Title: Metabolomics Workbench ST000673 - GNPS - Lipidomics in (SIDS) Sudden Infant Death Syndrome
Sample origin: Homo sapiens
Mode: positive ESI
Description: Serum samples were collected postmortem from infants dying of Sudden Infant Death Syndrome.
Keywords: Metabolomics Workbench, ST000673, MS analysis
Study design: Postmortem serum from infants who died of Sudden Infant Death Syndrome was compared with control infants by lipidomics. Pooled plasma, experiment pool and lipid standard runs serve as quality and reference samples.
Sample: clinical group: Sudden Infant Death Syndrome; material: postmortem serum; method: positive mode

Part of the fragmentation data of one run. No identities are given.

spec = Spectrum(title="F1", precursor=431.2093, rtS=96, moz=[95.0239,140.9853,143.0840,161.0726,161.0951,207.0525,225.0449,251.1130,281.1290,337.1900,337.2042,371.1956,373.2104,413.3455,414.2919,431.2097], intensity=[1,3,1,2,3,1,10,1,1,2,1,3,2,1,5,100])

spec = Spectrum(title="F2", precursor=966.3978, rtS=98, moz=[459.2559,496.3393,498.1514,518.3198,519.3252,520.3215,521.1510,535.1591,544.3361,544.3551,550.1885,579.1403,594.1659,597.4432,616.1564,617.1833,638.1560,656.1586,656.1876,767.4526,835.5978,966.3975], intensity=[2,2,1,26,8,3,2,1,2,1,1,1,6,2,1,1,53,4,1,4,1,100])

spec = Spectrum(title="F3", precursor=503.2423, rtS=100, moz=[59.0633,104.1096,105.0691,119.0858,133.0648,135.0815,249.1193,285.1978,286.2076,313.2767,314.2789,383.1467,400.2404,406.3586,407.3194,443.2912,444.2784,459.1653,467.3902,485.3802,486.3121,503.2401], intensity=[12,3,9,12,4,3,4,4,10,3,3,4,5,5,5,3,30,7,3,4,66,100])

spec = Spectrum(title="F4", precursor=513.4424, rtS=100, moz=[89.0600,90.0642,133.0854,134.0882,177.1113,178.1148,221.1371,222.1431,239.1468,240.1504,250.9862,283.1754,284.1767,327.2007,328.2033,442.3739,457.1500,460.3855,478.3930,496.3924], intensity=[16,3,33,10,12,6,5,3,3,2,2,3,3,88,100,3,22,4,9,40])

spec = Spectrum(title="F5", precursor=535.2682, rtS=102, moz=[59.0634,74.1005,104.1056,119.0890,186.1374,231.0562,255.1552,344.1905,363.1693,419.2329,435.1624,453.1855,476.2080,476.2202,499.3852,500.3830,517.3874,518.2142,518.2393,518.2598,518.3652,518.3943], intensity=[100,6,7,11,7,4,50,7,22,15,10,10,16,12,14,24,28,8,6,35,4,26])

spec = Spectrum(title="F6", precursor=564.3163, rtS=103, moz=[88.1152,119.0850,133.0645,248.1684,279.1207,339.2516,340.2529,413.1905,435.1663,477.2090,529.4192,547.2672,547.4346], intensity=[9,6,7,3,9,69,100,25,7,4,10,30,6])

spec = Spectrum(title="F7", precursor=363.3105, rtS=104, moz=[59.0632,81.0731,84.0819,89.0584,89.0653,95.0851,133.0809,151.1026,152.9961,164.9982,195.0453,195.1220,195.1395,213.0233,227.0451,251.0468,280.1922,281.1790,303.2164,313.1656,322.2675,345.2477], intensity=[6,2,16,4,12,4,3,3,3,3,12,83,14,3,13,28,18,27,100,12,20,16])

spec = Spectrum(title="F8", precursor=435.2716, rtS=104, moz=[117.0072,135.0838,147.0175,165.0331,183.0422,229.0011,334.1674,343.1895,375.1628,379.1043,394.1656,417.3289,418.2288,435.2718], intensity=[2,1,2,5,7,15,4,2,1,3,1,2,4,100])

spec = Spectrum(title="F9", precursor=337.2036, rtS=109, moz=[89.0617,90.0630,121.1056,133.0850,148.9916,151.0965,152.0983,153.0218,156.9707,165.0145,170.9929,171.0055,177.0184,185.0071,197.0144,236.1440,279.0978,295.2232,319.1928,320.2896,335.1345,337.2056], intensity=[14,7,4,4,4,60,28,3,4,6,14,4,4,8,4,3,7,4,100,49,6,8])

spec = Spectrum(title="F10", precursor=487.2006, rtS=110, moz=[157.0620,219.0541,264.2332,353.1282,383.1845,406.3634,428.2235,443.3225,452.3707,470.2627,470.3899,487.1985], intensity=[1,12,1,9,1,1,1,2,1,1,3,100])

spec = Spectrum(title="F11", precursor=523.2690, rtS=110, moz=[86.0984,104.1079,105.1111,124.9996,184.0727,185.0755,340.2919,446.2736,505.3450,505.4223,523.2651], intensity=[3,20,5,6,100,26,5,3,54,3,7])

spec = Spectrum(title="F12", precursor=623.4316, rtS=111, moz=[89.0605,104.1110,111.0938,133.0785,133.1021,147.1064,184.0758,185.0703,295.0377,323.2121,343.1921,437.2046,492.3483,522.3514,523.3696,524.3581,532.3389,545.3671,561.2956,563.1849,563.3993,605.4402], intensity=[1,2,4,2,2,1,16,4,1,2,100,2,1,22,3,7,3,2,5,2,2,4])

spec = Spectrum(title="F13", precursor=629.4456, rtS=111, moz=[59.0614,177.1198,282.2634,296.2270,325.2049,325.2130,326.2163,327.2388,349.1664,349.2112,485.2624,509.2969,535.3235,538.2932,544.3378,548.4847,569.2908,576.4722,594.4765,611.4412,612.5026,627.4252], intensity=[4,4,6,3,5,3,10,3,3,52,34,4,6,4,100,4,11,10,24,8,4,4])

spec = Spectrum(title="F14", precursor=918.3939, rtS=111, moz=[521.1362,594.1649,638.1570,656.1678,918.3961], intensity=[5,11,72,8,100])

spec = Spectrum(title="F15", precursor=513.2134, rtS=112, moz=[171.1016,184.0740,185.0760,221.1540,239.1630,250.9808,257.1721,327.1935,328.2087,393.1741,409.2650,427.2651,442.3768,455.6762,457.1490,457.2812,460.3796,460.4016,478.3972,496.4037,513.2108], intensity=[3,1,2,1,2,2,4,1,1,2,1,6,1,1,100,1,1,2,5,3,45])

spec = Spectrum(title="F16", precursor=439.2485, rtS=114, moz=[107.0876,119.0858,133.0641,133.1010,135.0810,149.0963,159.1217,161.0970,161.1320,207.0984,239.1478,240.1520,263.1259,305.1780,319.1933,320.1995,337.2047,379.2158,379.2648,422.3154,422.3432,439.2460], intensity=[2,4,4,1,5,1,1,1,2,4,1,1,8,4,100,2,2,17,2,1,2,70])

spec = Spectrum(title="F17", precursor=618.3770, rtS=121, moz=[88.0776,88.1136,119.0858,133.0656,263.1271,397.1967,411.1816,531.2738,533.3349,559.1635,616.3992,618.3727], intensity=[2,26,2,1,1,1,1,7,1,2,1,100])

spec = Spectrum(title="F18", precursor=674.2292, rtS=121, moz=[143.1532,144.1143,184.0748,509.1774,521.1453,532.3403,555.1523,555.1724,557.1575,561.0640,594.1686,614.1768,614.3216,616.1733,633.1709,674.2231], intensity=[2,1,2,2,1,2,4,2,1,2,1,100,5,73,1,21])

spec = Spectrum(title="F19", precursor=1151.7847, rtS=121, moz=[147.0965,159.1418,177.1135,191.1224,203.1600,510.3501,510.3597,532.3298,533.3320,534.3377,619.3775,620.3763,621.3641,621.3933,820.5641,1053.6967,1065.7531,1131.8612,1151.7875], intensity=[1,1,1,1,1,1,1,5,2,1,5,5,2,2,1,1,1,1,100])

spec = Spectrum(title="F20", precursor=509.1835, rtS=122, moz=[88.1137,143.0836,147.1195,159.0802,205.0455,223.0540,271.2112,279.1118,321.0330,322.0327,323.0351,335.1686,378.0844,379.0931,380.0975,397.0627,436.1514,436.1718,453.1223,492.2216,492.3876,509.1855], intensity=[3,2,1,2,3,9,1,3,5,2,2,2,1,3,7,11,1,8,27,19,2,100])

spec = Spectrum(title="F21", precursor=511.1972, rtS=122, moz=[86.0977,104.1077,105.1102,124.9998,166.0610,184.0729,185.0760,258.1104,328.2935,434.2715,455.1358,493.3476,511.1972], intensity=[4,21,6,6,2,100,28,2,6,3,9,58,20])

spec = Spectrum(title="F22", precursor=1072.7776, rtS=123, moz=[473.2605,510.3512,532.3308,533.3460,534.3389,542.3094,553.2554,1041.6791,1069.2875], intensity=[6,1,100,5,1,1,2,1,1])

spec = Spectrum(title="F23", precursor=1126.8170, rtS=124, moz=[473.2641,510.3495,532.3352,533.3345,616.1777,617.1799,1126.8145], intensity=[6,1,100,2,2,3,75])

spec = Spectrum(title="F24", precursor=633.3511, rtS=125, moz=[100.1140,101.1087,102.1295,103.1323,119.0850,377.1967,382.1827,383.1913,498.1577,531.2732,532.3210,534.1856,534.2701,551.4360,557.1629,560.1438,571.1733,573.4155,591.4065,615.1637,615.4440,616.1724], intensity=[3,5,15,3,2,4,2,3,2,5,2,3,3,4,6,2,6,28,2,3,2,100])

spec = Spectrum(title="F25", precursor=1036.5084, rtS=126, moz=[119.0864,133.0656,263.1278,307.1151,397.2001,411.1799,506.3598,531.2726,548.2976,1036.5017], intensity=[4,1,2,3,7,3,1,100,46,37])

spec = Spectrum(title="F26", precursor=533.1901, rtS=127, moz=[104.1078,119.0864,120.0896,146.9821,161.0962,175.1118,231.1743,328.2913,382.1833,473.2618,474.2670,533.1917], intensity=[2,3,1,1,12,5,28,2,100,4,24,66])

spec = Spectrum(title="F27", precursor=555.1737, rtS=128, moz=[404.1651,555.1729], intensity=[23,100])

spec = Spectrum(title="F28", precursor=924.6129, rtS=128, moz=[133.0867,177.1125,195.1226,377.3257,394.3518,438.3795,510.3567,531.2725,548.3011,554.2601,617.1808,668.1789,668.2540,864.5984,924.6147], intensity=[1,1,29,58,100,2,2,5,2,1,1,2,1,1,22])

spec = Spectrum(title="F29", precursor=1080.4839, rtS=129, moz=[119.0862,133.0651,263.1287,307.1146,397.2006,398.2039,399.2099,411.1778,412.1821,531.2731,532.2766,533.1920,533.2794,548.3000,549.3017,550.3045,590.3281,1080.4784], intensity=[6,2,2,2,7,3,1,3,2,100,68,3,37,40,27,15,1,15])

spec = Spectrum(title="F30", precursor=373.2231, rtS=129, moz=[59.0670,147.0778,264.2381,284.2754,290.1110,295.1955,313.2097,314.1242,315.1639,338.2785,338.3045,355.2145,356.2170,356.2823,356.3116], intensity=[2,2,6,4,3,100,12,5,9,17,6,33,18,4,4])

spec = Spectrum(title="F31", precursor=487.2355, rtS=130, moz=[133.0421,149.0315,149.0460,151.0511,217.0966,235.1087,263.1308,281.0704,427.2086,427.2615,431.1666,431.1808,434.3759,470.3956,487.2357], intensity=[1,1,1,4,14,27,1,25,1,1,1,2,2,1,100])

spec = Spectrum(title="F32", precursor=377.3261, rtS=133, moz=[89.0594,195.1241,256.9671,295.1942,313.2036,336.2196], intensity=[1,6,2,100,4,14])

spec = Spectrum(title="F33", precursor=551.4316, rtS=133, moz=[119.0865,120.0896,161.0959,162.0983,175.1114,176.1145,231.1737,232.1774,295.1936,382.1823,383.1866,533.1957,534.1941,534.2833,551.4319], intensity=[2,1,5,2,2,1,12,12,16,20,81,1,100,6,16])

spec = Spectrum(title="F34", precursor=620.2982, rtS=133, moz=[88.0765,88.1135,89.1228,104.1060,132.1432,177.1092,231.1711,263.1206,364.2132,382.1811,533.1827,533.2740,542.1943,560.3622,561.1785,562.4022,585.3506,603.3548,603.3947,620.2928], intensity=[1,27,1,1,1,1,1,1,1,3,3,1,1,2,3,2,1,2,1,100])

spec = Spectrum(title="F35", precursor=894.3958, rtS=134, moz=[521.1404,594.1650,638.1576,656.1711,894.3956], intensity=[5,12,83,7,100])

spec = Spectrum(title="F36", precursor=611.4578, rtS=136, moz=[184.0713,279.2326,280.2325,295.1939,355.2181,374.3497,392.3602,403.3505,403.3632,404.3576,404.3744,462.3630,510.3450,524.3680,530.4598,540.4500,551.4318,558.4551,575.4684,576.4714,593.4626,594.4804], intensity=[8,9,13,65,10,4,4,5,8,11,6,5,11,20,7,4,73,29,4,100,13,85])

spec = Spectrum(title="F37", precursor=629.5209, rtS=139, moz=[89.0611,133.0862,134.0910,177.1127,178.1150,221.1384,222.1401,265.1635,327.2003,328.2062,371.2288,372.2332,415.2529,416.2567,612.4756], intensity=[14,32,9,20,7,8,4,4,5,4,6,5,78,100,22])

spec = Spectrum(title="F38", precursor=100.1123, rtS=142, moz=[53.0415,55.0578,58.0300,58.0694,59.0665,83.0881,100.1141], intensity=[9,99,1,3,3,79,100])

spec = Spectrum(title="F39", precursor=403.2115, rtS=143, moz=[134.0624,149.0281,237.1019,321.2111,325.0345,343.2061,362.2353,386.2560,403.2139], intensity=[2,1,1,66,1,4,3,4,100])

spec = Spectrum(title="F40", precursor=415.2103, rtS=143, moz=[59.0646,88.1138,91.0497,117.0726,119.0881,135.0803,247.1668,248.1775,268.1195,295.1980,355.1244,355.2141,355.2429,370.3362,383.3392,397.2148,397.3301,397.3624,398.1943,398.2464,398.3351,415.2163], intensity=[6,4,4,4,70,9,6,19,5,45,7,9,15,5,6,9,4,6,4,6,4,100])

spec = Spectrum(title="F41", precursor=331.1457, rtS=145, moz=[91.0557,92.0600,98.9858,147.0798,149.0221,150.0249,176.9924,205.0856,206.0899,220.1264,225.0684,235.1488,237.1631,240.0634,251.1443,252.9955,281.1165,299.1238,313.1386,314.1451,314.2741,331.1473], intensity=[26,18,17,11,40,31,9,15,19,44,13,71,10,9,16,12,7,8,10,80,9,100])

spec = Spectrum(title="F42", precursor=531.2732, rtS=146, moz=[111.0446,117.0677,119.0864,133.0658,133.0967,135.0807,235.1481,237.1627,243.1023,253.1605,261.1115,263.1302,307.1200,341.3021,397.2032,411.1797,428.2766,471.3043,472.3117,495.3310,514.3522,531.2714], intensity=[1,1,35,8,1,1,4,1,2,1,2,4,3,1,8,5,1,1,6,1,3,100])

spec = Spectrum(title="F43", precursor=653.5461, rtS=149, moz=[59.0655,88.0788,88.1153,123.1013,184.0713,191.1252,333.2016,371.2218,524.3777,546.3685,579.2155,581.2378,617.4902,636.2916,637.2758,637.3038,637.3259,650.6448,653.5370], intensity=[11,2,1,1,7,1,8,14,7,3,1,5,12,3,11,29,3,3,100])

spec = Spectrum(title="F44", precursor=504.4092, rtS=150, moz=[60.0830,81.0707,85.0303,95.0869,109.1036,120.9679,135.1178,195.0020,322.0336,341.3060,361.2203,361.3156,363.3090,378.0964,381.2953,434.1542,443.2519,461.2634,469.3991,487.2760,487.3379,504.4068], intensity=[1,1,2,1,1,2,1,3,2,15,1,2,1,3,2,2,21,86,2,6,2,100])

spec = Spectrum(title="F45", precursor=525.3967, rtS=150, moz=[86.0990,104.1091,105.1120,125.0009,184.0740,185.0773,258.1107,342.3098,448.2943,507.3626], intensity=[4,23,6,5,100,31,3,6,3,63])

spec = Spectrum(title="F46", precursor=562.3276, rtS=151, moz=[88.1151,104.1052,119.0879,133.0671,133.1011,135.0884,147.0819,263.1221,277.1509,279.1152,397.2105,411.2159,425.2012,433.1507,460.2379,502.2671,503.2519,506.2914,531.2820,545.2432,545.2903,562.3257], intensity=[2,5,11,4,8,2,3,2,4,2,2,6,7,4,4,6,14,6,9,14,60,100])

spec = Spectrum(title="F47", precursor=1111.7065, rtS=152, moz=[474.2652,474.3630,475.2924,475.3353,475.3744,487.2728,487.2933,546.3506,617.1828,637.2902,659.2684,659.2941,1111.6918], intensity=[1,2,1,1,8,3,1,100,2,1,1,3,36])

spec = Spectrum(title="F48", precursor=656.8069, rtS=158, moz=[337.0204,338.0276,393.0885,394.0896,395.0919,471.1372,525.1826,526.1865,527.1887,528.1893,581.2414,582.2469,583.2484,584.2494,616.1780,637.3048,638.3051,639.3114,640.3126,648.2943,654.3340,656.8059], intensity=[3,1,2,2,1,1,8,2,8,3,30,9,37,12,9,83,9,100,47,3,12,27])

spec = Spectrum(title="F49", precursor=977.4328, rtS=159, moz=[341.2491,659.2861,660.2884,662.3045,977.4285], intensity=[2,100,7,2,99])

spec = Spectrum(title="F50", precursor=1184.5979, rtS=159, moz=[119.0855,263.1274,307.1187,397.2013,411.1814,531.2734,548.2996,581.2413,637.3029,654.3315,1184.5959], intensity=[2,2,2,6,3,100,8,1,15,5,59])

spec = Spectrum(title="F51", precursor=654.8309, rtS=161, moz=[337.0235,393.0839,469.1174,525.1791,526.1840,581.2413,582.2454,637.3040,638.3077], intensity=[3,3,2,9,6,30,33,64,100])

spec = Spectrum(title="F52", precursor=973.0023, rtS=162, moz=[145.1220,147.1037,189.1429,219.1565,307.2125,336.1347,553.2601,609.2944,616.1674,637.2764,637.3103,638.3080,654.3456,704.4882,747.2789,764.2386,823.0606,849.2621,849.3442,950.8486,969.6113,972.9934], intensity=[10,12,3,4,4,18,6,12,71,21,100,30,52,19,20,7,7,24,7,30,15,77])

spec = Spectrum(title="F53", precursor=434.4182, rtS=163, moz=[88.0785,88.1139,119.0862,135.0818,135.1170,171.1019,229.1438,322.0406,351.2022,353.3099,378.0928,392.2763,393.2970,399.2368,399.2958,399.3258,416.3529,417.1667,417.2152,417.3244,417.3398,434.4194], intensity=[3,100,5,2,2,3,5,3,5,4,2,2,3,3,2,9,7,3,5,7,5,84])

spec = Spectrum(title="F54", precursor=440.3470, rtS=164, moz=[88.1132,100.1140,180.9809,195.1305,279.2271,320.2216,321.2011,341.2470,353.3159,378.1910,380.2292,380.2476,381.3070,384.1339,387.3515,405.3252,405.3731,423.1888,423.2439,423.2774,423.3266,423.3500], intensity=[100,89,12,12,11,34,20,15,13,16,13,66,23,11,17,24,46,14,28,16,12,44])

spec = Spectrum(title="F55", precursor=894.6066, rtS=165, moz=[133.0873,151.0955,347.3148,363.2431,364.3419,397.1987,419.1814,531.2536,531.2741,537.2760,538.2776,548.2916,553.2533,554.2474,554.2603,594.1649,616.1713,638.1650,802.7052,831.4883,832.2435,894.6070], intensity=[3,40,52,4,100,4,3,9,15,7,6,3,42,10,5,3,9,6,4,3,4,65])

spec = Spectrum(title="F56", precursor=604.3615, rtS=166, moz=[74.0986,119.0855,133.0665,147.0873,147.1053,263.1356,323.2832,397.1961,531.2716,544.3710,546.3696,568.3978,604.3602], intensity=[23,3,1,1,1,1,2,4,14,2,4,2,100])

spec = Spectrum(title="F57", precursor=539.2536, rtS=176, moz=[104.1054,107.0505,124.9995,131.0866,159.0780,175.0130,184.0732,185.0734,224.1722,231.0774,253.1219,258.1099,319.2659,356.3212,358.3489,388.2637,483.1974,504.4093,504.4283,521.3757,522.4261,539.2553], intensity=[12,5,3,4,26,5,60,20,5,6,6,3,3,3,7,3,18,24,5,47,90,100])

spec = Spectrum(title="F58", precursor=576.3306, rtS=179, moz=[111.0422,119.0868,133.0653,184.0725,217.1174,235.1467,243.0972,247.1257,263.1240,279.1300,307.1179,397.2006,411.1808,531.2748,558.4742,559.3582,576.3354], intensity=[2,23,5,1,3,5,3,1,9,2,5,11,7,100,2,3,59])

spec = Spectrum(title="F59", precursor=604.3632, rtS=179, moz=[59.0631,74.0987,88.1106,119.0861,129.0527,133.0605,135.0821,183.0364,263.1410,397.1955,435.1633,436.1911,531.2783,545.2974,568.4006,587.3259,604.3586], intensity=[1,14,2,4,1,1,1,1,1,1,4,1,13,2,1,23,100])

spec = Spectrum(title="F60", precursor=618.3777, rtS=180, moz=[74.0991,88.0761,88.1138,119.0851,133.0616,263.1286,307.1146,397.1938,411.1846,435.1668,531.2713,545.2730,557.1483,558.1661,559.1509,559.1761,560.3834,573.3021,573.3275,583.4973,616.2114,618.3748], intensity=[1,3,39,2,1,1,1,1,2,5,16,3,1,3,2,5,1,1,1,1,1,100])
